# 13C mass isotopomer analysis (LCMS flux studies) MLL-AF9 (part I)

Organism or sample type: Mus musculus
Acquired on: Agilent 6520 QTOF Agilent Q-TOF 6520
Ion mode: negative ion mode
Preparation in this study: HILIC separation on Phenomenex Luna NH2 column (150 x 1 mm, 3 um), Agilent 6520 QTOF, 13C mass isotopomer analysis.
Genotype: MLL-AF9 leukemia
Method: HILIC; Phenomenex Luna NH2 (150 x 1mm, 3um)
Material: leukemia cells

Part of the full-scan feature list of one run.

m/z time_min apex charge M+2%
804.521 3.61 1.7e3 1 -
717.484 3.61 1.7e3 - -
761.534 3.61 1.5e3 - -
659.574 3.63 4.5e3 - -
758.532 3.63 3.9e3 - -
508.276 3.63 2.7e3 - -
391.288 3.63 2.6e3 - -
482.267 3.63 2.1e3 - -
605.406 3.63 1.8e3 1 -
840.537 3.63 1.7e3 - -
829.285 3.63 1.5e3 - -
713.188 3.63 1.5e3 - -
708.511 3.63 1.5e3 - -
383.291 3.63 1.4e3 - -
663.602 3.63 1.3e3 - -
826.570 3.63 1.2e3 - -
213.185 3.64 5.6e3 - -
269.213 3.64 1.8e3 - -
130.992 3.64 1.5e3 - -
492.346 3.64 1.4e3 - -
773.154 3.64 1.2e3 - -
469.294 3.66 2.2e3 - -
724.515 3.66 2.1e3 - -
326.034 3.66 1.6e3 - -
836.563 3.66 1.5e3 - -
277.039 3.66 1.2e3 - -
636.211 3.68 4.5e3 - -
368.246 3.68 2.0e3 - -
743.502 3.68 1.6e3 1 -
716.503 3.68 1.6e3 - -
663.483 3.68 1.4e3 - -
687.408 3.68 1.4e3 - -
277.045 3.68 1.3e3 - -
261.056 3.69 2.0e3 - -
734.524 3.69 1.7e3 - -
888.564 3.69 1.4e3 - -
209.067 3.69 1.4e3 - -
723.515 3.71 3.7e3 - -
295.226 3.71 3.1e3 - -
689.491 3.71 2.3e3 1 -
725.518 3.71 1.8e3 - -
794.550 3.71 1.5e3 - -
331.203 3.71 1.3e3 - -
331.117 3.71 1.2e3 - -
671.612 3.71 1.2e3 - -
796.504 3.73 3.5e3 - -
455.241 3.73 1.6e3 1 -
642.591 3.73 1.5e3 - -
697.172 3.73 1.5e3 - -
309.173 3.74 2.2e3 - -
465.157 3.76 5.5e3 - -
275.054 3.76 3.1e3 - -
658.445 3.76 1.3e3 - -
277.050 3.76 1.2e3 - -
688.491 3.78 4.7e3 - -
864.538 3.78 3.2e3 1 53
742.508 3.78 2.3e3 - -
176.044 3.78 1.3e3 - -
623.414 3.78 1.3e3 - -
901.545 3.79 2.7e3 - -
465.349 3.79 1.5e3 - -
452.281 3.79 1.4e3 - -
722.504 3.81 5.1e3 - -
838.553 3.81 4.2e3 - -
334.082 3.81 3.2e3 - -
274.054 3.81 1.4e3 - -
750.515 3.83 3.0e3 - -
630.386 3.83 2.7e3 1 -
535.354 3.83 1.5e3 - -
780.519 3.84 4.2e3 - -
281.244 3.84 1.7e3 - -
365.250 3.84 1.5e3 - -
200.172 3.84 1.3e3 - -
715.494 3.88 2.5e3 - -
839.560 3.88 2.2e3 - -
388.825 3.88 1.6e3 - -
395.093 3.88 1.4e3 - -
329.150 3.88 1.3e3 - -
390.825 3.89 1.4e3 - -
781.523 3.91 2.3e3 - -
150.961 3.91 1.6e3 - -
806.540 3.91 1.5e3 - -
398.289 3.91 1.3e3 - -
136.015 3.93 1.3e3 - -
365.116 3.96 2.3e3 - -
227.196 3.96 1.7e3 - -
902.548 3.96 1.6e3 - -
817.517 3.96 1.5e3 - -
424.790 3.96 1.3e3 - -
434.264 3.96 1.3e3 - -
441.331 3.98 2.5e3 1 -
284.090 3.98 2.4e3 - -
321.074 3.98 2.3e3 - -
365.246 3.98 1.3e3 - -
168.065 3.99 2.7e3 - -
852.533 3.99 1.5e3 - -
661.570 3.99 1.3e3 - -
151.040 3.99 1.2e3 - -
427.320 4.01 3.6e3 - -
185.153 4.01 3.3e3 - -
267.161 4.01 2.7e3 1 -
877.544 4.01 2.2e3 1 -
361.140 4.01 1.5e3 - -
842.534 4.01 1.4e3 - -
463.350 4.03 3.9e3 - -
293.175 4.04 6.1e3 1 -
279.198 4.04 1.8e3 - -
271.226 4.06 4.2e3 - -
289.059 4.06 2.7e3 - -
451.164 4.06 1.5e3 - -
347.092 4.06 1.2e3 - -
851.529 4.08 2.9e3 - -
487.399 4.08 1.9e3 1 -
187.132 4.08 1.7e3 - -
253.144 4.08 1.5e3 - -
825.534 4.08 1.4e3 - -
236.175 4.08 1.3e3 - -
791.520 4.09 5.2e3 - -
138.019 4.09 1.7e3 - -
666.615 4.09 1.5e3 - -
325.184 4.09 1.4e3 - -
502.100 4.11 1.6e3 - -
388.819 4.11 1.3e3 - -
386.821 4.11 1.3e3 - -
360.122 4.13 1.5e3 - -
235.179 4.14 5.7e3 - -
211.077 4.14 2.3e3 - -
465.304 4.16 3.3e3 - -
351.219 4.16 2.0e3 - -
369.234 4.16 1.6e3 - -
261.055 4.16 1.4e3 - -
345.101 4.18 3.8e3 - -
674.511 4.18 2.0e3 - -
581.074 4.18 1.5e3 - -
176.044 4.18 1.2e3 - -
243.063 4.19 1.3e3 - -
527.143 4.21 2.7e3 - -
602.233 4.21 1.6e3 - -
243.192 4.21 1.6e3 - -
546.442 4.21 1.3e3 - -
659.554 4.23 2.2e3 - -
692.652 4.23 2.0e3 - -
622.288 4.23 1.9e3 - -
580.075 4.23 1.2e3 - -
359.116 4.24 4.6e3 - -
124.991 4.24 2.0e3 - -
211.079 4.26 2.2e3 - -
543.102 4.26 2.2e3 - -
194.067 4.26 2.1e3 - -
93.034 4.26 1.6e3 - -
695.309 4.28 1.7e3 - -
855.505 4.28 1.6e3 - -
221.080 4.28 1.5e3 - -
621.286 4.29 4.1e3 - -
389.303 4.29 3.3e3 - -
719.214 4.29 2.4e3 1 -
701.566 4.29 2.2e3 1 -
351.216 4.29 2.1e3 - -
623.283 4.29 1.8e3 - -
700.520 4.29 1.5e3 - -
799.547 4.31 5.5e3 - -
659.547 4.31 2.6e3 - -
880.562 4.31 1.6e3 - -
371.073 4.31 1.6e3 - -
733.516 4.31 1.5e3 - -
675.499 4.31 1.4e3 - -
502.095 4.31 1.4e3 - -
346.067 4.31 1.3e3 - -
360.120 4.33 1.8e3 - -
463.344 4.33 1.8e3 - -
660.572 4.33 1.5e3 - -
539.322 4.33 1.4e3 - -
347.085 4.33 1.4e3 - -
659.198 4.34 4.8e3 - -
311.168 4.34 2.1e3 - -
349.078 4.34 1.2e3 - -
467.154 4.36 5.1e3 1 -
879.559 4.36 2.7e3 - -
806.500 4.36 1.6e3 1 -
760.515 4.36 1.3e3 - -
805.486 4.38 3.1e3 - -
369.227 4.38 1.3e3 - -
756.517 4.38 1.3e3 - -
173.117 4.39 2.2e3 - -
568.492 4.39 1.7e3 - -
223.027 4.39 1.5e3 - -
419.085 4.39 1.4e3 - -
733.513 4.39 1.3e3 - -
539.140 4.41 2.1e3 1 -
903.557 4.41 1.9e3 - -
779.475 4.41 1.7e3 - -
553.193 4.41 1.6e3 1 -
207.011 4.43 2.4e3 - -
291.098 4.43 2.0e3 - -
853.276 4.43 1.9e3 - -
117.034 4.43 1.6e3 - -
760.520 4.43 1.5e3 - -
526.144 4.44 4.6e3 - -
290.103 4.44 4.5e3 - -
74.007 4.44 3.7e3 - -
371.067 4.44 3.4e3 1 -
221.081 4.44 1.4e3 - -
762.562 4.46 2.4e3 - -
275.053 4.46 1.7e3 - -
667.188 4.46 1.2e3 - -
660.199 4.48 2.5e3 1 -
133.990 4.49 1.4e3 - -
345.097 4.51 4.1e3 - -
793.306 4.51 2.3e3 1 -
243.191 4.51 2.0e3 - -
370.071 4.51 1.7e3 - -
601.232 4.53 4.5e3 - -
311.158 4.53 1.8e3 - -
481.172 4.53 1.5e3 - -
701.557 4.53 1.5e3 - -
211.094 4.54 4.8e3 1 -
480.174 4.54 2.9e3 - -
275.056 4.54 1.5e3 - -
329.092 4.56 1.3e3 - -
669.596 4.56 1.2e3 - -
544.448 4.58 5.2e3 - -
741.517 4.58 1.7e3 - -
129.054 4.59 1.6e3 - -
688.547 4.59 1.5e3 - -
272.102 4.61 2.0e3 - -
167.106 4.61 1.6e3 - -
236.179 4.61 1.4e3 - -
147.044 4.63 3.1e3 - -
699.482 4.63 1.8e3 - -
171.059 4.63 1.8e3 - -
159.101 4.63 1.8e3 - -
882.525 4.64 2.4e3 - -
433.261 4.68 2.1e3 1 -
907.537 4.68 1.8e3 - -
815.556 4.68 1.6e3 - -
287.099 4.68 1.4e3 - -
207.068 4.69 4.6e3 - -
881.522 4.69 4.5e3 - -
579.076 4.69 2.2e3 - -
545.451 4.69 2.1e3 - -
794.544 4.69 1.5e3 - -
171.100 4.71 1.9e3 - -
528.317 4.71 1.4e3 - -
272.100 4.73 1.5e3 - -
311.163 4.74 1.7e3 - -
779.490 4.74 1.5e3 - -
822.560 4.74 1.3e3 - -
527.315 4.76 2.3e3 - -
716.439 4.76 2.2e3 - -
619.463 4.76 1.2e3 - -
277.154 4.76 1.2e3 - -
307.112 4.78 1.8e3 - -
275.053 4.78 1.4e3 - -
145.086 4.79 3.1e3 - -
717.434 4.79 2.3e3 - -
239.072 4.79 1.8e3 - -
529.311 4.79 1.4e3 - -
251.076 4.79 1.3e3 - -
620.292 4.81 3.1e3 - -
787.534 4.81 1.4e3 - -
451.162 4.81 1.3e3 - -
623.314 4.83 1.4e3 - -
831.502 4.84 2.2e3 1 -
771.525 4.88 1.2e3 - -
620.291 4.89 3.0e3 - -
129.091 4.89 2.2e3 - -
710.475 4.89 1.5e3 - -
786.512 4.91 1.6e3 - -
546.127 4.93 3.4e3 1 28
752.507 4.93 2.5e3 - -
239.075 4.93 1.9e3 - -
760.531 4.93 1.6e3 - -
779.501 4.93 1.6e3 - -
388.822 4.93 1.3e3 - -
595.287 4.94 4.2e3 - -
597.479 4.94 1.9e3 1 -
765.526 4.96 2.1e3 - -
754.515 4.96 1.5e3 - -
493.340 4.96 1.3e3 - -
468.152 4.98 3.8e3 1 21
764.535 4.99 4.0e3 - -
61.988 4.99 4.0e3 - -
583.324 4.99 2.7e3 1 -
571.467 4.99 2.7e3 - -
825.555 4.99 2.1e3 - -
467.165 4.99 1.4e3 - -
239.073 5.01 2.1e3 - -
130.078 5.01 1.5e3 - -
802.546 5.01 1.4e3 - -
211.092 5.03 1.8e3 - -
915.478 5.03 1.2e3 - -
752.515 5.04 2.9e3 - -
780.517 5.04 1.8e3 - -
822.576 5.04 1.7e3 - -
754.504 5.06 1.4e3 - -
824.550 5.08 3.4e3 - -
662.226 5.08 3.3e3 1 22
794.546 5.08 1.4e3 - -
598.306 5.09 5.3e3 - -
867.543 5.09 4.2e3 1 -
266.054 5.09 1.9e3 - -
724.505 5.09 1.8e3 1 -
170.076 5.09 1.6e3 - -
753.512 5.09 1.5e3 - -
307.110 5.09 1.2e3 - -
711.622 5.09 1.2e3 1 -
239.075 5.11 2.3e3 - -
649.298 5.11 2.1e3 - -
804.538 5.11 1.3e3 - -
465.162 5.13 4.7e3 - -
585.335 5.13 3.0e3 1 -
557.308 5.13 2.6e3 - -
88.040 5.13 1.7e3 - -
778.520 5.14 3.3e3 1 -
726.526 5.14 1.9e3 1 -
141.016 5.14 1.6e3 - -
657.276 5.14 1.5e3 1 -
130.084 5.14 1.5e3 - -
169.006 5.16 5.5e3 - -
569.272 5.16 2.9e3 - -
98.006 5.16 1.6e3 - -
659.567 5.16 1.6e3 - -
130.060 5.16 1.4e3 - -
418.325 5.16 1.2e3 - -
781.489 5.18 5.2e3 1 -
836.530 5.19 2.0e3 - -
826.555 5.19 1.9e3 - -
596.289 5.21 1.5e3 - -
264.056 5.23 4.2e3 - -
501.414 5.23 1.9e3 - -
466.160 5.23 1.8e3 - -
573.475 5.23 1.4e3 1 -
750.529 5.24 5.6e3 1 -
479.368 5.24 2.7e3 - -
865.579 5.24 1.5e3 - -
149.986 5.26 1.3e3 - -
701.513 5.28 1.4e3 - -
748.760 5.28 1.3e3 - -
115.074 5.29 4.5e3 - -
795.502 5.29 3.7e3 1 -
570.465 5.31 4.9e3 - -
864.576 5.31 2.3e3 - -
760.549 5.31 1.3e3 - -
842.537 5.33 4.2e3 - -
798.527 5.33 3.1e3 - -
377.084 5.33 1.7e3 - -
214.064 5.34 1.4e3 - -
745.511 5.34 1.3e3 - -
217.028 5.36 4.6e3 - -
478.373 5.36 2.1e3 - -
686.476 5.38 2.5e3 - -
586.341 5.38 1.4e3 - -
841.542 5.39 3.9e3 - -
227.139 5.39 1.5e3 - -
848.652 5.41 1.3e3 - -
573.292 5.41 1.2e3 - -
800.542 5.43 3.4e3 - -
662.595 5.43 1.6e3 - -
548.463 5.44 3.0e3 - -
698.566 5.44 1.4e3 - -
216.036 5.44 1.3e3 - -
673.481 5.46 1.6e3 - -
327.030 5.48 2.2e3 - -
778.533 5.53 2.2e3 - -
866.558 5.54 2.0e3 - -
846.646 5.54 1.8e3 - -
289.058 5.56 1.9e3 - -
662.596 5.56 1.5e3 - -
660.586 5.61 2.8e3 - -
466.161 5.61 1.8e3 - -
698.564 5.61 1.4e3 - -
642.592 5.64 1.7e3 - -
847.647 5.64 1.4e3 - -
289.061 5.66 1.4e3 - -
801.560 5.68 3.5e3 - -
690.523 5.68 2.6e3 1 -
670.608 5.68 2.1e3 - -
804.546 5.69 1.7e3 - -
515.150 5.73 2.5e3 1 -
369.238 5.73 2.2e3 - -
743.511 5.74 5.0e3 - -
717.435 5.74 4.9e3 1 -
765.550 5.76 4.9e3 - -
669.612 5.76 2.1e3 - -
327.033 5.76 1.9e3 - -
716.438 5.78 5.4e3 - -
804.557 5.78 1.4e3 - -
758.560 5.78 1.3e3 - -
172.096 5.79 1.6e3 - -
131.070 5.79 1.3e3 - -
844.555 5.81 4.1e3 - -
690.514 5.81 2.8e3 - -
661.579 5.81 1.7e3 - -
829.285 5.81 1.7e3 - -
777.552 5.83 2.5e3 - -
713.496 5.83 1.6e3 - -
289.061 5.83 1.4e3 - -
686.609 5.84 3.8e3 - -
803.562 5.84 1.6e3 - -
187.105 5.86 1.3e3 - -
